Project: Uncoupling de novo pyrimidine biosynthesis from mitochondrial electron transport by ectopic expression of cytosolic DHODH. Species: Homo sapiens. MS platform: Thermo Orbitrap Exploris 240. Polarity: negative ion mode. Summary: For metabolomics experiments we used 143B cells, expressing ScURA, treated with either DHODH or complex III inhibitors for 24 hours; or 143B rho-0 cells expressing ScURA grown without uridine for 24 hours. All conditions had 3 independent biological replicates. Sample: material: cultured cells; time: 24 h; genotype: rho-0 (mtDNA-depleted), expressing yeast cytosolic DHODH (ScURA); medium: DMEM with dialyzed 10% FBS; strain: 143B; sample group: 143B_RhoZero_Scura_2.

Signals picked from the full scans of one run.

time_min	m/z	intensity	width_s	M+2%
11.61	226.864	4.2e5	8	-
11.61	212.912	1.8e5	12	-
11.61	68.996	1.8e5	16	-
11.61	115.076	1.5e5	13	-
11.61	185.155	1.5e5	10	-
11.61	218.921	1.4e5	6	-
11.61	213.150	1.4e5	9	-
11.62	416.866	2.5e5	19	-
11.64	505.979	1.7e5	7	-
11.67	184.961	2.1e5	51	-
11.67	406.840	1.7e5	6	-
11.67	394.872	1.5e5	6	-
11.68	226.862	4.8e5	12	-
11.68	592.830	2.4e5	26	-
11.70	152.986	6.1e5	10	-
11.70	80.965	4.4e5	7	-
11.70	197.976	2.1e5	10	-
11.70	199.134	1.6e5	9	-
11.75	60.987	6.3e5	17	-
11.75	281.249	2.7e5	38	-
11.75	388.867	1.5e5	9	-
11.78	60.999	5.9e5	9	-
11.81	112.937	5.0e5	8	-
11.81	239.140	3.4e5	9	-
11.82	173.104	1.1e6	15	-
11.82	525.032	2.8e5	14	-
11.82	103.999	1.7e5	7	-
11.82	281.161	1.7e5	10	-
11.82	165.041	1.4e5	29	-
11.82	700.996	1.4e5	7	-
11.84	85.030	1.5e5	4	-
11.86	60.999	5.9e5	8	-
11.86	117.929	3.0e5	5	-
11.86	89.043	1.9e5	7	-
11.86	61.006	1.7e5	5	-
11.86	249.885	1.4e5	11	-
11.86	154.062	1.3e5	9	-
11.87	371.050	2.9e5	11	-
11.87	285.271	1.8e5	8	-
11.87	143.108	1.0e5	8	-
11.92	199.000	2.0e5	9	-
11.96	196.895	5.7e5	17	-
11.96	100.986	2.5e5	25	-
11.98	64.001	1.5e5	8	-
12.00	227.992	2.1e5	58	-
12.03	272.934	3.2e5	27	-
12.04	60.981	2.6e5	43	-
12.04	394.872	2.2e5	21	-
12.04	216.925	1.5e5	24	-
12.04	60.968	1.5e5	10	-
12.06	248.887	2.7e5	11	-
12.06	61.007	2.2e5	8	-
12.06	416.866	1.9e5	35	-
12.07	212.913	1.6e5	8	-
12.09	191.020	4.9e5	36	-
12.09	175.960	2.7e5	15	-
12.09	60.975	1.4e5	11	-
12.12	86.975	4.1e5	29	-
12.12	392.876	2.9e5	22	-
12.14	269.249	2.1e5	19	-
12.14	218.921	1.3e5	13	-
12.15	213.150	2.1e5	7	-
12.17	272.887	3.0e5	5	-
12.17	184.961	2.6e5	20	-
12.17	113.024	1.2e5	5	-
12.20	60.982	2.7e5	14	-
12.21	255.224	1.3e5	5	-
12.23	548.854	2.0e5	16	-
12.25	60.986	6.2e5	10	-
12.25	171.103	4.4e5	25	-
12.26	157.087	2.3e5	41	-
12.26	352.924	1.6e5	10	-
12.28	351.924	2.0e5	18	-
12.29	74.025	2.4e5	26	-
12.29	68.996	2.2e5	12	-
12.31	248.887	2.5e5	17	-
12.32	61.000	6.3e5	8	-
12.32	344.319	2.6e5	25	-
12.32	388.867	1.8e5	12	-
12.32	89.043	1.7e5	15	-
12.34	61.006	1.6e5	7	-
12.34	87.045	1.5e5	5	-
12.35	165.041	1.7e5	9	-
12.37	234.923	4.1e5	46	-
12.39	157.087	2.7e5	8	-
12.39	271.228	1.4e5	9	-
12.42	410.849	2.2e5	13	-
12.43	548.854	2.6e5	14	-
12.43	406.840	1.9e5	34	-
12.43	350.913	1.8e5	15	-
12.43	128.035	1.1e5	6	-
12.45	647.838	1.4e5	9	-
12.46	256.872	1.2e5	10	-
12.46	115.076	1.1e5	6	-
12.48	234.936	2.3e5	14	-
12.48	162.982	1.6e5	5	-
12.49	272.934	3.3e5	39	-
12.49	102.056	1.1e5	9	-
12.51	241.217	2.7e5	106	-
12.51	713.839	1.4e5	11	-
12.53	60.987	4.1e5	10	-
12.53	87.045	2.5e5	6	-
12.56	281.161	2.1e5	12	-
12.56	216.925	1.5e5	9	-
12.57	297.244	2.8e5	50	-
12.59	199.134	1.9e5	15	-
12.60	226.864	4.7e5	11	-
12.60	388.867	2.3e5	47	-
12.60	157.087	2.2e5	11	-
12.60	143.071	2.0e5	54	-
12.62	212.913	2.3e5	20	-
12.62	272.888	1.9e5	22	-
12.62	103.999	1.5e5	10	-
12.64	100.986	2.1e5	19	-
12.64	271.228	1.8e5	6	-
12.65	407.837	2.0e5	30	-
12.67	94.990	1.6e5	5	-
12.68	194.906	1.1e6	4	-
12.70	248.887	2.4e5	34	-
12.70	170.997	1.3e5	7	-
12.71	350.912	1.7e5	9	-
12.74	87.045	1.8e5	11	-
12.78	61.006	1.9e5	19	-
12.78	68.996	1.7e5	7	-
12.79	226.862	4.9e5	12	-
12.81	184.961	2.3e5	26	-
12.82	275.882	5.2e5	16	-
12.82	392.876	2.5e5	44	-
12.84	272.888	2.8e5	11	-
12.84	572.812	1.7e5	8	-
12.87	85.030	1.9e5	29	-
12.88	61.000	6.1e5	16	-
12.88	80.965	5.1e5	18	-
12.88	351.924	2.9e5	101	-
12.88	199.000	2.4e5	14	-
12.88	157.087	2.2e5	32	-
12.88	448.897	1.7e5	17	-
12.88	429.819	1.5e5	8	-
12.90	68.996	2.3e5	13	-
12.90	269.249	1.6e5	8	-
12.90	527.888	1.5e5	8	-
12.90	252.934	1.2e5	7	-
12.93	713.840	2.1e5	14	-
12.93	350.913	2.1e5	12	-
12.95	234.936	2.4e5	17	-
12.95	165.041	1.4e5	13	-
12.96	592.830	2.7e5	29	-
12.96	406.840	2.2e5	7	-
12.96	344.319	2.1e5	7	-
12.96	428.822	1.4e5	12	-
12.98	812.812	1.7e5	5	-
12.98	162.982	1.4e5	11	-
12.99	170.997	1.7e5	10	-
12.99	82.030	1.3e5	8	-
13.01	84.009	2.3e5	48	-
13.01	582.804	1.4e5	22	-
13.01	131.071	1.4e5	25	-
13.03	60.986	6.8e5	13	-
13.03	583.802	1.5e5	22	-
13.06	285.271	2.2e5	8	-
13.07	230.914	2.9e5	36	-
13.07	258.913	1.5e5	8	-
13.07	293.176	1.2e5	8	-
13.09	410.849	1.9e5	25	-
13.09	185.155	1.6e5	10	-
13.10	85.030	1.6e5	10	-
13.12	87.045	2.1e5	7	-
13.12	470.879	1.7e5	12	-
13.13	239.140	2.9e5	17	-
13.13	74.025	2.1e5	13	-
13.15	61.005	2.3e5	23	-
13.17	96.960	2.8e5	78	-
13.18	407.838	1.5e5	9	-
13.18	143.108	1.4e5	12	-
13.18	213.150	1.1e5	11	-
13.20	194.906	9.5e5	7	-
13.20	256.871	1.3e5	8	-
13.23	61.005	2.1e5	5	-
13.24	60.986	5.8e5	5	-
13.24	60.999	5.6e5	11	-
13.24	226.862	4.5e5	10	-
13.24	78.959	3.8e5	12	-
13.24	350.927	2.0e5	83	-
13.24	294.916	1.9e5	13	-
13.26	724.831	7.1e5	64	-
13.26	87.045	2.1e5	37	-
13.26	269.249	2.0e5	7	-
13.26	528.889	1.9e5	6	-
13.26	281.161	1.7e5	9	-
13.27	199.134	1.6e5	15	-
13.29	352.924	2.9e5	59	-
13.29	448.897	2.0e5	11	-
13.29	410.849	2.0e5	22	-
13.31	102.056	1.3e5	7	-
13.32	636.847	2.9e5	30	-
13.32	258.913	1.4e5	18	-
13.34	344.319	1.2e5	6	-
13.35	272.924	1.0e6	48	-
13.35	394.872	1.9e5	34	-
13.37	166.054	5.6e5	42	-
13.37	564.832	1.9e5	7	-
13.37	71.014	1.3e5	9	-
13.38	157.123	2.5e5	28	-
13.38	272.887	2.3e5	20	-
13.40	128.997	2.1e5	48	-
13.40	184.961	2.1e5	33	-
13.40	823.803	1.7e5	8	-
13.40	801.822	1.7e5	6	-
13.40	647.838	1.5e5	10	-
13.40	166.994	1.3e5	11	-
13.42	237.134	2.6e5	36	-
13.42	216.925	2.6e5	63	-
13.43	269.249	2.0e5	20	-
13.43	185.155	1.6e5	20	-
13.43	527.888	1.6e5	4	-
13.45	162.982	1.9e5	21	-
13.45	582.804	1.5e5	15	-
13.46	213.150	1.1e5	7	-
13.48	248.887	2.3e5	22	-
13.49	372.890	3.4e5	22	-
13.51	226.862	4.5e5	53	-
13.51	68.996	2.1e5	8	-
13.52	61.000	6.8e5	12	-
13.52	176.961	3.0e5	39	-
13.52	448.897	1.7e5	5	-
13.54	249.885	2.9e5	22	-
13.54	281.161	2.2e5	20	-
13.54	90.971	2.0e5	149	-
13.54	564.831	1.7e5	6	-
13.56	559.857	1.9e5	9	-
13.56	89.043	1.3e5	13	-
13.57	96.960	1.5e5	7	-
13.57	199.134	1.3e5	10	-
13.59	374.878	3.0e5	50	-
13.59	768.794	2.5e5	13	-
13.60	702.848	3.5e5	16	-
13.60	74.025	2.6e5	24	-
13.60	61.005	2.3e5	10	-
13.62	165.041	1.6e5	21	-
13.66	87.009	4.4e5	27	-
13.66	293.176	1.3e5	15	-
13.66	388.875	1.3e5	19	-
13.68	614.812	1.6e5	7	-
13.70	60.982	2.3e5	7	-
13.71	78.959	3.9e5	9	-
13.71	713.839	2.2e5	7	-
13.71	271.228	1.9e5	11	-
13.71	549.870	1.7e5	8	-
13.71	166.994	1.6e5	7	-
13.73	647.839	2.3e5	16	-
13.73	350.912	1.9e5	10	-
13.74	428.822	1.5e5	12	-
13.76	227.202	5.2e5	13	-
13.77	60.009	8.3e5	49	-
13.77	78.959	3.1e5	11	-
13.77	184.961	1.5e5	10	-
13.79	60.986	4.1e5	8	-
13.80	406.840	1.9e5	35	-
13.82	94.991	2.2e5	70	-
13.85	116.929	6.9e5	7	-
13.85	570.836	1.9e5	40	-
13.85	269.249	1.8e5	19	-
13.87	636.847	2.5e5	5	-
13.88	185.118	2.6e5	44	-
13.90	61.005	1.8e5	6	-
13.90	213.150	1.6e5	6	-
13.91	60.986	6.1e5	14	-
13.91	812.812	1.9e5	7	-
13.93	61.000	7.6e5	8	-
13.93	746.812	4.9e5	28	-
13.95	185.155	1.3e5	9	-
13.95	87.045	1.1e5	7	-
13.96	214.937	4.4e5	99	-
13.96	85.030	2.1e5	13	-
13.98	248.887	2.6e5	20	-
13.98	350.913	2.0e5	9	-
13.98	272.887	1.9e5	7	-
13.99	234.936	2.7e5	11	-
13.99	199.134	2.1e5	13	-
13.99	215.129	1.4e5	9	-
14.01	157.087	2.3e5	29	-
14.01	757.803	1.6e5	11	-
14.04	212.913	1.2e5	10	-
14.05	256.240	1.6e5	8	-
14.05	143.108	1.3e5	10	-
14.07	297.244	2.9e5	33	-
14.07	394.872	2.2e5	17	-
14.07	157.123	1.9e5	33	-
14.07	790.777	1.6e5	12	-
14.07	184.961	1.6e5	12	-
14.07	185.155	1.1e5	5	-
14.09	432.831	1.6e5	7	-
14.10	165.041	2.5e5	7	-
14.10	285.271	1.4e5	10	-
14.12	570.848	9.6e5	51	-
14.12	239.140	3.1e5	32	-
14.12	735.821	2.1e5	19	-
14.13	394.884	1.2e6	28	-
14.13	60.999	5.3e5	7	-
14.13	281.161	1.8e5	20	-
14.15	257.240	3.2e5	5	-
14.15	294.916	1.1e5	10	-
14.16	592.830	7.2e5	16	-
14.16	78.959	4.0e5	25	-
14.16	87.045	1.6e5	17	-
14.16	162.982	1.5e5	15	-
14.18	430.993	1.2e5	8	-
14.19	812.756	1.3e5	7	-
14.21	669.820	2.5e5	8	-
14.21	270.216	1.2e5	7	-
14.23	116.929	7.4e5	4	-
14.23	194.906	7.2e5	7	-
14.23	74.025	2.3e5	28	-
14.23	790.776	2.2e5	4	-
14.24	416.866	1.1e6	9	-
14.24	636.794	4.7e5	8	-
14.24	269.248	2.1e5	9	-
14.24	184.961	1.8e5	12	-
14.26	89.024	8.2e5	48	-
14.26	438.848	7.7e5	7	-
14.26	614.812	4.6e5	12	-
14.27	478.840	3.8e5	8	-
14.27	392.857	2.8e5	5	-
14.27	460.830	2.7e5	6	-
14.27	456.830	2.6e5	5	-
14.29	346.866	5.4e5	6	-
14.29	467.822	3.4e5	4	-
14.29	566.794	3.3e5	5	-
14.29	404.869	3.1e5	15	-
14.29	535.794	2.9e5	4	-
14.29	520.804	2.5e5	6	-
14.29	165.041	1.5e5	5	-
14.30	419.845	5.1e5	7	-
14.30	163.062	2.4e5	54	-
14.30	128.997	2.1e5	15	-
14.32	452.831	6.3e5	5	-
14.32	399.848	5.8e5	5	-
14.32	472.827	5.6e5	5	-
14.32	525.809	4.3e5	5	-
14.32	578.792	2.7e5	5	-
14.32	287.899	2.5e5	7	-
14.32	637.759	2.5e5	4	-
14.32	600.787	2.4e5	5	-
14.32	759.732	2.4e5	4	-
14.32	338.897	1.6e5	8	-
14.34	479.831	9.5e5	8	-
14.34	558.795	7.7e5	6	-
14.34	664.760	6.7e5	6	-
14.34	638.778	5.7e5	8	-
14.34	717.742	4.1e5	5	-
14.34	521.823	4.0e5	11	-
14.34	631.774	3.6e5	5	-
14.34	611.778	3.1e5	5	-
14.34	718.082	2.4e5	4	-
14.34	157.087	2.2e5	7	-
14.34	790.720	1.4e5	5	-
14.35	446.845	1.0e6	7	-
14.35	585.796	9.8e5	6	-
14.35	340.881	8.5e5	7	-
14.35	552.810	6.2e5	8	-
14.35	691.760	5.3e5	11	-
14.35	505.813	5.1e5	6	-
14.35	226.865	3.9e5	7	-
14.35	820.055	2.9e5	4	-
14.35	532.813	2.3e5	8	-
14.35	586.298	2.1e5	8	-
14.37	658.774	9.5e5	6	-
14.37	744.742	6.7e5	7	-
14.37	605.792	6.6e5	7	-
14.37	499.827	6.5e5	7	-
14.37	711.756	6.0e5	7	-
14.37	764.739	4.4e5	7	-
14.37	643.448	1.7e5	7	-
14.38	797.725	5.8e5	6	-
14.38	665.438	3.5e5	7	-
14.38	700.760	3.5e5	8	-
14.38	714.091	3.0e5	7	-
14.38	749.413	2.8e5	5	-
14.38	870.702	2.5e5	5	-
14.40	806.725	3.1e5	6	-
14.43	218.921	6.2e5	25	-
14.43	825.059	3.0e5	7	-
14.44	767.413	1.0e6	6	-
14.44	281.249	2.7e5	9	-
14.46	60.991	6.4e5	12	-
14.46	85.030	1.7e5	26	-
14.48	789.403	9.5e5	15	-
14.48	86.975	8.0e5	19	-
14.48	298.906	4.9e5	22	-
14.48	895.368	3.3e5	12	-
14.49	736.081	3.9e5	20	-
14.49	704.106	3.0e5	8	-
14.49	873.712	2.1e5	12	-
14.51	246.942	1.1e6	13	-
14.51	873.377	8.1e5	14	-
14.51	860.047	7.7e5	11	-
14.51	633.294	5.7e5	10	-
14.51	207.953	4.4e5	14	-
14.51	314.918	4.2e5	17	-
14.51	506.844	2.9e5	13	-
